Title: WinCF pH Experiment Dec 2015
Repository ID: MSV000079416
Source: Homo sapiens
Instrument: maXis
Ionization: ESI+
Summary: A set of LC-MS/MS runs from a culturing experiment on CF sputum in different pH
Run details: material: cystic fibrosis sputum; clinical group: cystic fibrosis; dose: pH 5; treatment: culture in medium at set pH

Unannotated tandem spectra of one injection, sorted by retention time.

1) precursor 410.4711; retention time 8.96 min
m/z Int.
91.0532 106
109.1054 100
123.1185 77
130.0943 98
130.1736 79
138.0179 90
140.0759 84
160.1207 84
167.0795 84
172.1172 100
176.0990 85
184.0695 95
189.0573 84
214.0531 81
214.2510 82
228.2322 89
238.8798 81
271.0637 90
283.1281 118
301.1374 85
319.2009 79
319.9614 98
337.2128 93
352.1527 84
367.0309 121
408.2216 77
408.3574 109
410.4696 1000

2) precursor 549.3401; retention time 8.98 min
m/z Int.
84.0682 155
124.0201 150
139.0769 187
166.0892 139
167.0689 240
183.0626 310
185.0789 358
197.0810 166
207.0650 229
209.0843 136
217.0622 150
225.0744 534
228.0911 143
229.1491 157
265.0977 155
266.1377 159
294.2469 141
335.1725 166
335.3326 143
380.3843 346
392.3098 206
411.3839 1000
412.3844 266
432.2755 134
489.3173 280
491.3464 282
546.3716 508
549.3417 705

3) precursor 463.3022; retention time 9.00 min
m/z Int.
137.1305 125
141.0523 302
142.0626 70
149.1323 87
165.0609 81
191.1046 66
195.0573 91
239.0519 67
266.1149 68
277.0995 184
286.9474 70
351.1761 331
352.1783 130
361.2837 80
373.3073 93
377.2935 336
378.2914 150
391.3418 73
403.3093 96
405.2907 266
406.2935 106
407.2463 137
417.3292 115
423.2972 109
424.3107 142
461.3986 68
461.4524 80
463.3019 1000

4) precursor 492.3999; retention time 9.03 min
m/z Int.
120.0826 67
123.1185 76
125.0894 53
133.9911 57
149.1347 54
156.1386 68
208.1782 52
214.0909 57
226.9516 52
227.1313 56
233.1931 53
240.2706 55
246.0674 64
255.2500 87
256.2523 51
298.1401 52
329.2158 73
373.1689 55
389.2641 55
395.3751 64
401.3464 52
431.3046 114
433.3672 54
450.3001 96
451.3064 65
474.3927 68
489.3763 55
492.4008 1000

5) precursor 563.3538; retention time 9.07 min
m/z Int.
91.0532 110
124.0135 109
133.0998 112
135.0008 88
141.0564 91
151.0818 91
179.0712 126
197.0779 362
208.0921 102
215.0839 120
224.1035 93
231.0941 87
261.1506 83
274.1555 102
278.2190 110
284.2597 87
286.3079 104
320.1463 83
444.3552 99
448.2606 96
451.2319 93
503.3326 168
503.5544 94
505.3448 96
560.4453 85
561.3513 104
561.3842 131
563.3533 1000

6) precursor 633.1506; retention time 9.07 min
m/z Int.
129.0872 130
144.0635 132
148.0950 138
164.0097 118
181.0478 126
184.0721 136
224.0665 114
248.1317 114
253.0641 126
266.1348 500
267.1489 122
278.9290 126
293.1710 304
298.0783 114
299.0552 118
347.2493 122
355.0759 120
356.0731 151
357.0665 157
358.0654 126
359.0201 161
365.1290 122
445.1285 122
457.2598 124
460.2767 165
515.2873 112
631.3906 242
633.1502 1000

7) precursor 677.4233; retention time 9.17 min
m/z Int.
121.0998 40
123.0435 41
194.1283 50
259.2747 43
269.1132 40
272.1743 40
279.0851 63
280.0923 82
287.3201 42
297.0921 50
329.2519 46
351.2542 41
387.2586 41
393.3302 42
402.2988 44
405.2908 45
477.3106 78
493.3731 50
505.2694 96
548.3226 40
562.3529 40
565.2881 126
617.4064 55
617.4565 113
618.4010 75
619.4512 43
674.4503 54
677.4247 1000

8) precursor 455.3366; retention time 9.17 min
m/z Int.
95.0917 89
111.0423 136
112.1243 122
113.0925 94
135.0401 126
151.1390 89
153.0539 1000
154.0574 121
162.1394 89
163.1447 75
171.0639 175
183.0487 98
191.0908 81
206.0811 75
228.1541 79
281.2079 75
308.3241 72
312.2794 80
313.2901 81
326.3366 78
355.3382 81
375.3264 76
382.3568 83
409.2827 84
413.2650 100
413.3911 81
416.3023 80
423.2548 74

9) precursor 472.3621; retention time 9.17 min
m/z Int.
95.0859 44
123.1163 36
125.0607 103
135.0438 168
151.0831 35
153.0541 1000
154.0561 97
171.0636 291
171.1019 32
185.0849 33
226.2518 97
227.2522 35
227.2586 33
244.2607 117
245.1234 30
245.2657 52
297.2004 32
428.1603 35
469.3777 31

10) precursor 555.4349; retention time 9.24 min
m/z Int.
97.0772 155
132.0789 105
153.0441 90
163.1138 159
185.1243 121
190.1252 194
209.1354 105
216.1014 129
218.1141 109
227.1492 85
234.1092 108
236.1267 1000
237.1288 182
250.2510 85
252.1217 160
254.1407 775
255.1398 133
256.1440 134
264.2653 100
266.1310 85
277.0993 98
291.1551 85
303.1574 156
361.1755 85
381.0672 104
391.2842 122
392.2899 104
553.3970 116

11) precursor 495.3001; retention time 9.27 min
m/z Int.
109.0992 50
140.0877 49
140.1559 65
147.1218 48
155.0080 44
155.1070 48
164.9893 44
177.1187 46
199.0636 49
200.8637 52
229.1521 52
255.2858 50
272.2578 83
272.2892 52
301.2098 46
340.3163 39
341.0795 47
356.3170 41
373.3034 41
407.9084 66
413.2578 49
432.3416 61
433.3315 52
441.8088 44
486.5528 47
492.4640 53
493.2275 64
495.2991 1000

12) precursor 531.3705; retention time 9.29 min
m/z Int.
126.0535 240
127.0429 114
133.1033 86
138.0553 607
139.0638 95
144.0675 130
163.0595 92
168.0668 189
186.0732 135
190.0206 123
204.0844 103
205.0921 99
252.2647 213
256.2602 106
263.1735 91
264.2670 1000
265.2684 190
282.2751 115
285.2695 105
301.1292 86
305.1384 90
339.3085 84
361.1840 102
413.2566 134
415.2697 172
417.2578 94
474.3496 91
504.5319 90

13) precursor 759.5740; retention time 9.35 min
m/z Int.
184.0728 618
185.0751 58
391.2808 1000
392.2849 218
393.2901 30

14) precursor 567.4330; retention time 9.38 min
m/z Int.
94.0749 31
123.1175 56
144.0325 45
155.0872 36
173.0271 33
175.1089 50
193.1243 64
202.1203 267
203.1060 45
203.1254 60
220.1305 213
220.1564 32
230.1148 131
248.1274 1000
248.1705 35
249.1302 250
250.1289 38
266.1367 555
267.1394 98
301.1374 46
351.3640 38
351.3958 41
378.2733 37
394.4021 59
395.4151 45
425.3972 541
426.4004 203
547.4665 48

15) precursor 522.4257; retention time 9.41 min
m/z Int.
149.0134 90
167.1464 112
168.1451 105
176.1122 139
184.0938 100
197.0755 85
222.8792 90
223.2296 103
254.2471 1000
255.2500 193
268.2563 93
270.2723 95
283.2612 108
292.2622 85
299.0987 107
339.2830 91
350.3756 259
385.1530 117
419.1506 115
425.3720 88
452.3974 91
461.3542 103
462.3588 103
462.3967 140
506.5279 102
519.5135 102
520.3969 332
520.5400 120

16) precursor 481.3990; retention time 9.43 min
m/z Int.
107.0912 193
109.1034 130
114.0958 128
121.0977 130
123.1142 124
125.1006 169
148.0540 137
148.1129 128
149.0935 182
166.1261 128
167.1047 206
168.1115 143
176.1058 994
177.1111 247
194.1172 850
195.1170 223
197.1110 139
212.1298 165
221.0992 139
222.1104 1000
223.1172 215
240.1190 323
241.1275 174
295.1683 132
346.2870 126
419.3543 271
479.3210 139
479.3703 284

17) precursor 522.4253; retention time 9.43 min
m/z Int.
114.0883 93
121.1021 79
123.0436 83
138.1020 89
145.0962 79
185.1148 81
186.1033 71
207.2157 76
208.0722 93
248.2050 100
254.2471 1000
255.2470 390
267.1577 132
270.2798 90
270.9688 93
282.2859 90
283.2544 79
347.1569 124
362.3312 69
420.3453 69
461.3615 107
462.3625 155
462.4608 85
501.5137 70
519.3998 69
519.5426 100
520.3945 356
520.7532 70

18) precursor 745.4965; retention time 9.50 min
m/z Int.
96.9226 49
111.1288 50
133.0838 51
138.0652 64
146.9796 44
151.0713 41
158.9682 50
184.0722 1000
185.0795 43
207.1347 75
222.1555 125
223.1635 40
242.9156 40
251.1578 171
318.1625 59
359.1747 42
360.3162 91
361.3292 42
362.3237 42
363.2931 46
364.2941 42
409.3005 48
435.3561 40
464.3524 40
606.5612 44
610.3844 89
685.4691 76
745.4988 165

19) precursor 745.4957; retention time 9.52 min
m/z Int.
125.1361 57
175.1005 44
180.1075 45
184.0721 1000
185.0765 64
186.0744 78
222.1546 92
250.1579 48
252.1635 46
280.2619 45
305.1974 86
308.2053 59
311.3087 45
319.1689 51
351.1014 57
361.2156 60
389.3292 48
416.9392 47
445.3046 51
464.3649 46
537.5162 51
610.3890 54
611.4021 45
660.2198 64
684.5005 76
685.4852 62
742.5592 86
745.4987 165

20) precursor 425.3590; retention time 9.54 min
m/z Int.
95.0878 50
111.0784 45
121.0998 52
132.9873 33
135.1232 56
147.1144 36
170.1174 36
188.1044 53
199.0784 41
203.0529 36
209.1487 34
229.1549 39
247.2098 31
254.2797 39
266.2769 32
272.0987 31
272.2594 52
281.2178 52
284.2864 38
291.2907 33
312.2879 33
327.2311 42
343.3446 40
361.3628 32
371.1591 33
396.3003 49
411.3602 33
425.3604 1000

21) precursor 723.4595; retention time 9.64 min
m/z Int.
124.9983 96
155.1021 74
170.1072 96
173.1306 89
184.0715 1000
185.0773 270
189.1693 82
267.0822 96
283.2184 76
318.2923 89
319.1512 79
338.1634 86
338.3498 103
351.1425 88
402.2590 79
459.1535 77
538.5354 76
541.3902 91
591.0081 88
592.4830 80
685.5225 82
686.2490 88
719.4732 174
720.4774 80
720.5458 103
721.4885 76
721.5884 123
723.4543 417

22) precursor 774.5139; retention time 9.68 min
m/z Int.
104.1121 92
184.0727 1000
205.0835 68
207.1040 90
238.1614 74
243.0054 99
277.1065 94
295.1164 140
305.1454 70
307.1559 86
334.1669 181
337.1443 87
350.1582 70
352.1616 70
356.0657 80
389.3309 83
399.1989 76
426.2539 97
431.3088 71
437.1622 82
439.2262 70
451.2393 104
467.2139 82
494.3938 84
634.5204 72
772.5013 364
772.6230 84
774.5122 932

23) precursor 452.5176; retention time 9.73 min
m/z Int.
45.0182 38
97.1007 31
130.1577 37
137.0992 40
137.1341 36
166.1044 39
170.1149 33
172.8534 34
191.1842 34
193.1905 33
203.1717 36
214.2479 63
242.2830 70
244.2184 32
275.2658 38
277.2516 34
308.1564 32
317.2035 36
318.1826 32
345.3071 42
387.2819 32
393.1920 58
395.3949 31
413.2798 37
447.5180 42
449.6949 31
450.3379 31
452.5180 1000

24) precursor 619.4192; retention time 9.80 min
m/z Int.
109.0681 151
109.1013 134
124.0889 229
162.9937 137
165.0942 151
218.1054 157
242.9157 137
247.2290 144
249.2115 141
253.1814 137
292.0618 139
299.1848 130
317.2047 139
349.1749 146
373.3509 139
381.1608 155
397.2869 130
481.3578 132
499.3667 192
501.4304 134
540.0112 336
557.4989 130
559.3920 303
560.4088 164
561.4583 278
562.4524 213
617.5912 151
619.4149 1000

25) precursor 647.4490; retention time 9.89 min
m/z Int.
144.0777 57
147.0541 55
152.0938 56
153.1030 50
206.0576 51
207.2096 51
210.8944 58
219.1169 58
236.1590 69
264.2629 76
265.2462 49
266.2703 76
337.2570 67
345.2108 65
367.2513 55
375.2913 74
385.2711 52
475.3524 51
490.5331 56
508.4460 67
535.3184 130
536.3282 70
587.4404 81
587.5281 60
588.4395 57
590.4877 55
645.4650 50
647.4470 1000

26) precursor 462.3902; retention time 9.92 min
m/z Int.
93.0441 128
110.0749 126
120.9891 126
138.0970 78
149.1344 94
154.0828 207
166.0939 97
177.0866 110
205.1942 105
215.1360 86
237.1711 110
256.2518 86
262.8911 89
288.2583 95
304.1386 117
328.1124 89
330.1067 105
415.2598 91
418.3401 83
420.2493 76
420.3415 583
421.2986 97
421.3467 260
422.3416 84
443.3344 79
460.3842 92
460.4771 94
462.3898 1000

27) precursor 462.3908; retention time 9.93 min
m/z Int.
105.0675 111
109.1029 100
112.1158 100
117.0672 115
123.0831 126
124.0864 109
127.0871 106
148.0756 147
154.0837 169
169.1439 95
178.0112 98
191.9931 100
193.0081 124
207.1267 106
242.2868 104
270.3145 135
347.3232 109
358.3271 98
379.3653 124
404.1707 100
420.0908 102
420.3425 1000
421.3462 289
422.3470 109
424.3266 130
460.3835 147
460.4490 119
462.3893 763

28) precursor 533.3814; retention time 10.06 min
m/z Int.
115.1097 163
124.0871 303
140.9076 153
165.1578 161
192.1143 158
193.1932 161
197.0780 161
200.9509 279
239.2547 176
301.1371 153
303.2348 211
367.2477 155
408.2334 163
418.3325 195
423.2766 274
473.3553 1000
473.3938 450
474.3709 158
474.4053 347
474.4516 168
475.3702 216
475.4168 308
476.4079 237
485.3473 171
530.4396 174
531.4261 253
531.5112 247
533.3825 476

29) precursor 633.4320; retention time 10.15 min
m/z Int.
124.0953 83
149.0618 111
177.0604 94
179.1482 83
187.0589 97
203.0671 106
221.1551 94
226.9664 100
228.0639 83
235.0880 94
242.0857 84
258.9865 127
270.1413 101
286.8361 97
309.1377 92
309.1797 123
335.2158 101
366.1438 94
374.2024 86
447.2320 94
521.3102 101
522.3110 152
564.4276 164
565.3879 89
572.5337 86
573.4521 81
631.4380 115
633.4333 1000

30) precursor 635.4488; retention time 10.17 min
m/z Int.
126.1030 66
139.8783 71
175.1426 62
184.0709 106
184.9767 67
189.1310 78
210.8946 68
216.9202 68
226.9455 66
251.0882 73
251.2426 75
253.1063 114
338.2923 82
339.2938 73
357.1992 65
394.3597 85
405.2267 80
444.3277 72
466.5436 92
484.2401 76
521.3021 178
522.3145 156
523.3297 138
564.4856 73
599.5928 68
633.4329 772
633.4976 180
635.4510 1000

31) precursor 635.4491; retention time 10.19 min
m/z Int.
126.1008 75
133.0837 62
157.1163 70
195.0656 57
197.0781 60
200.0896 61
206.8895 64
207.0296 64
207.7854 68
224.0619 58
226.9675 84
243.0735 61
293.8615 59
301.1328 58
317.1902 67
349.2711 60
373.0920 59
398.3452 64
399.2106 70
432.3455 61
450.3950 61
467.0591 65
495.4329 58
521.3097 89
523.3245 106
534.4373 59
633.4357 585
635.4514 1000

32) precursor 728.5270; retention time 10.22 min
m/z Int.
169.0535 162
185.1416 131
237.1316 133
239.0887 191
251.0850 116
257.1057 116
261.0734 137
279.0844 635
279.1514 156
279.9125 116
280.0890 257
289.1504 133
297.0961 593
319.1368 116
323.1126 133
335.1421 120
336.2175 183
353.1580 1000
354.1605 147
354.2185 124
392.2024 122
409.2270 118
424.9084 122
427.4405 129
466.5411 122
490.8284 118
613.2506 131
725.4697 131

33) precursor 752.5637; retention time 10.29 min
m/z Int.
125.1049 127
129.0488 156
130.0932 134
144.1159 125
173.0965 167
173.1525 226
181.1092 138
197.0752 138
203.1407 167
216.9223 171
230.9852 145
231.1937 186
268.9598 118
290.1653 173
291.1177 127
293.1461 191
301.1647 123
303.1378 134
313.2715 125
325.2742 173
383.2122 125
411.3884 136
413.0271 127
466.5332 178
489.4375 138
571.3831 136
750.4653 169
752.5659 1000

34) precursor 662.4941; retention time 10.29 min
m/z Int.
124.0877 255
126.0851 139
126.1075 164
131.0573 137
165.1118 139
203.0614 150
222.1258 134
241.0321 166
280.0954 139
286.3010 139
287.2807 201
300.9647 147
317.0095 182
321.1998 134
329.7640 139
405.2905 169
416.1844 145
435.2767 139
447.2319 142
466.5251 174
510.5587 166
541.4083 166
550.3822 225
601.4421 231
604.4590 153
607.3719 147
660.4750 139
662.4943 1000

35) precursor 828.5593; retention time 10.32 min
m/z Int.
123.0876 83
124.0887 139
233.1506 88
277.0994 88
286.1196 86
294.1001 107
295.1180 130
313.1353 79
334.1623 180
335.1849 107
337.1368 113
339.1108 86
352.1772 261
353.1856 117
394.1742 86
426.4549 92
429.3334 88
433.2927 83
448.2398 88
464.2930 178
466.5394 164
468.2542 79
475.4266 96
483.2389 97
648.4329 91
768.5367 84
770.5435 91
828.5601 1000

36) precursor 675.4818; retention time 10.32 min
m/z Int.
123.1251 142
133.0814 147
137.1365 149
158.0946 142
173.1332 156
197.0223 128
204.0713 133
230.1401 138
251.0127 140
254.1373 151
270.0990 156
275.1999 126
276.8750 138
280.8280 135
283.0745 126
331.1664 133
361.3819 151
399.2821 151
413.3183 131
449.4153 174
471.1063 151
555.3601 128
555.4430 177
617.4694 316
617.5129 140
673.4745 163
673.5165 177
675.4807 1000

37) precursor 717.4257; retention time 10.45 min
m/z Int.
105.0716 34
137.0985 31
146.0410 37
156.1460 32
193.1595 62
194.1651 62
221.1522 54
243.1361 52
264.2678 42
309.1188 31
348.9738 34
349.2376 33
358.0412 32
393.2472 30
441.2215 40
463.8337 34
466.5392 35
496.9161 37
497.2784 1000
498.2810 217
499.2894 104
537.3179 35
579.4995 31
717.4224 242

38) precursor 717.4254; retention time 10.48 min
m/z Int.
137.0948 63
148.0853 60
171.1198 62
184.0750 105
199.9687 68
216.9186 73
226.9515 60
236.9755 60
244.1284 57
264.2706 94
277.1743 57
295.2466 60
308.9037 55
317.0946 57
332.8326 93
364.1648 61
381.9525 62
441.2195 162
497.2775 1000
498.2813 251
499.2855 135
500.2587 58
515.2827 88
649.4608 56
659.5049 55
670.4515 62
715.5140 65
717.4232 192

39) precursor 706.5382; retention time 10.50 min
m/z Int.
125.0895 49
135.1248 48
155.0872 52
179.0792 48
188.0964 52
194.9685 50
255.2109 65
259.2415 107
260.2425 46
301.1443 47
321.1930 48
340.1404 47
373.2650 46
399.7551 47
446.7448 47
509.4453 51
533.4041 49
571.6498 50
577.4440 50
644.4846 48
667.2391 382
668.2376 160
669.2332 176
703.4379 63
703.5864 46
704.4639 97
704.5706 58
706.5358 1000

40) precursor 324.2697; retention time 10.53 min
m/z Int.
99.0181 76
109.1013 80
112.0213 71
116.0609 53
142.9468 60
148.1073 61
172.1200 56
181.0827 57
183.0489 79
185.0851 60
185.1365 71
186.2173 63
187.1054 62
189.0765 79
191.0250 66
191.0717 61
210.1362 69
216.0122 72
226.1290 74
229.1372 67
230.0288 52
238.1340 71
240.1167 48
241.1096 67
265.1010 70
282.1791 57
282.3094 66
324.2711 1000

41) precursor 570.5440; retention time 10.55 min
m/z Int.
123.0921 48
124.0840 40
130.0943 38
137.1412 53
158.9642 41
171.0991 38
174.0736 41
223.9965 40
231.1395 41
233.2266 44
241.1682 38
256.8286 48
269.2992 39
277.2125 42
283.2605 120
284.2676 41
285.2830 38
302.1525 39
310.9336 44
311.2943 1000
312.2962 357
312.3444 55
316.2705 42
326.0997 40
378.1122 44
470.4551 49
487.3644 45
567.4713 38

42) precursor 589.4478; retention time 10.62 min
m/z Int.
123.1143 95
137.1367 105
149.0815 108
189.1696 108
204.1028 105
216.9189 143
219.0615 120
236.1687 98
281.2650 108
319.9831 126
332.2385 102
367.9268 102
371.1560 103
410.3335 98
425.7250 107
449.3921 103
469.4096 108
470.4081 96
471.4162 134
529.4294 312
530.4185 112
530.4529 114
531.4481 322
532.4753 103
543.5021 110
560.4554 103
586.4889 127
587.4639 1000

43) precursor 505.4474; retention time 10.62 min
m/z Int.
110.1045 652
121.1328 865
123.1209 730
124.0857 1000
134.9987 685
139.0920 708
149.1349 618
158.9684 551
194.0898 551
226.9489 607
235.1372 730
238.2507 888
245.9429 674
270.3183 539
284.3004 551
324.3239 584
338.0980 584
361.1783 764
379.0990 584
382.1590 607
390.3047 551
435.2071 539
441.3247 573
443.4027 562
458.3578 730
477.5231 562
502.3915 652
503.5329 775

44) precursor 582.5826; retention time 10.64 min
m/z Int.
97.0656 96
107.9707 86
109.0993 106
137.1273 87
138.1044 97
165.1212 87
166.1021 100
236.1809 94
243.9424 91
249.1863 138
251.1926 88
258.2773 91
264.2603 98
276.1971 87
298.3089 583
299.3120 190
305.2117 100
310.8849 98
311.2965 582
312.2975 340
313.2976 146
326.2077 97
352.3546 103
372.3461 108
519.4808 233
527.3589 94
580.5789 167
582.5829 1000

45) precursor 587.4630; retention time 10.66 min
m/z Int.
100.0233 44
110.1064 55
123.0920 67
141.1129 42
181.2029 64
226.9544 47
235.1368 46
250.1566 48
265.1753 51
268.2951 44
290.2670 51
330.9926 51
331.3544 58
362.3309 43
404.3966 44
419.1949 44
470.3469 49
529.4245 195
530.4268 92
531.4745 69
543.1118 50
572.3767 45
584.4987 94
584.5839 65
585.4874 61
585.6069 50
585.8719 47
587.4659 1000

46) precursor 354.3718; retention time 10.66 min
m/z Int.
92.0498 64
116.1099 58
123.1140 75
135.0008 65
137.1294 72
138.9066 63
148.9768 68
162.9909 58
185.0443 58
187.1549 79
189.1200 65
243.0982 72
248.0952 72
255.1205 60
271.2435 65
284.2882 69
286.3111 72
295.1532 87
296.3098 58
307.1486 70
313.1597 136
313.1844 72
313.2155 66
336.1774 59
336.3654 62
338.2216 70
352.3315 73
354.3710 1000

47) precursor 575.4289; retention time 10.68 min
m/z Int.
133.0836 25
137.1340 25
144.1088 22
153.0564 25
181.0503 22
184.9712 20
191.0275 23
199.0560 27
205.0122 22
232.8925 23
235.1622 27
247.1004 24
251.1606 22
300.8922 21
309.1272 23
313.3041 24
351.1760 49
355.2892 21
441.3281 22
463.2259 22
463.2994 167
463.3885 26
464.3056 59
465.3033 28
494.5542 33
509.8367 20
515.4194 38
575.4279 1000

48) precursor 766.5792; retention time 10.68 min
m/z Int.
116.0842 98
130.0964 112
171.0859 102
206.8922 102
215.1439 200
216.9207 140
289.7287 127
325.2670 108
331.1807 115
334.1611 100
337.2206 112
358.9294 117
377.1384 115
382.8348 106
412.8493 108
435.2353 131
439.3716 104
467.1662 106
494.5618 137
495.4016 123
495.5653 237
496.5634 171
633.4502 113
697.5349 152
763.5397 252
763.6627 104
764.5322 146
766.5814 1000

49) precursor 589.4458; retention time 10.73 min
m/z Int.
119.0848 108
124.9295 153
125.0806 104
145.0770 98
233.1780 116
265.1818 118
323.3068 127
338.2146 100
384.3731 106
387.2587 98
389.4094 112
391.3104 108
419.2421 100
447.4637 100
471.4560 120
475.3066 143
515.3958 106
527.3974 100
529.4231 274
530.4231 178
531.4298 296
531.4719 198
532.4742 408
586.3635 98
586.4807 194
587.4195 147
587.4615 327
589.4432 1000

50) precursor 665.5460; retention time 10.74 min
m/z Int.
106.0704 107
109.0639 118
109.1034 132
125.1339 118
150.1171 114
174.1234 143
177.1240 116
177.1425 136
202.1190 188
204.1380 585
205.1405 112
221.1405 118
248.1236 114
250.1411 147
253.1369 114
266.1451 141
268.2921 109
276.1211 1000
277.1272 167
283.2820 114
284.2699 185
294.1337 306
295.1298 134
341.2044 118
344.8125 118
495.5747 112
662.4724 109
663.5299 181

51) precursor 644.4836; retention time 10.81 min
m/z Int.
98.9210 69
188.9942 69
189.1610 70
210.1129 80
213.1552 75
216.9185 112
217.9210 76
259.1241 81
264.2675 75
312.8819 66
318.1077 80
369.1894 79
376.3165 62
388.0568 65
389.3698 72
443.3391 94
494.5746 75
500.4052 85
525.4811 79
575.4436 107
576.4949 1000
576.5839 171
577.4944 261
583.4781 64
598.4638 79
600.4886 70
641.5679 94
642.5795 96
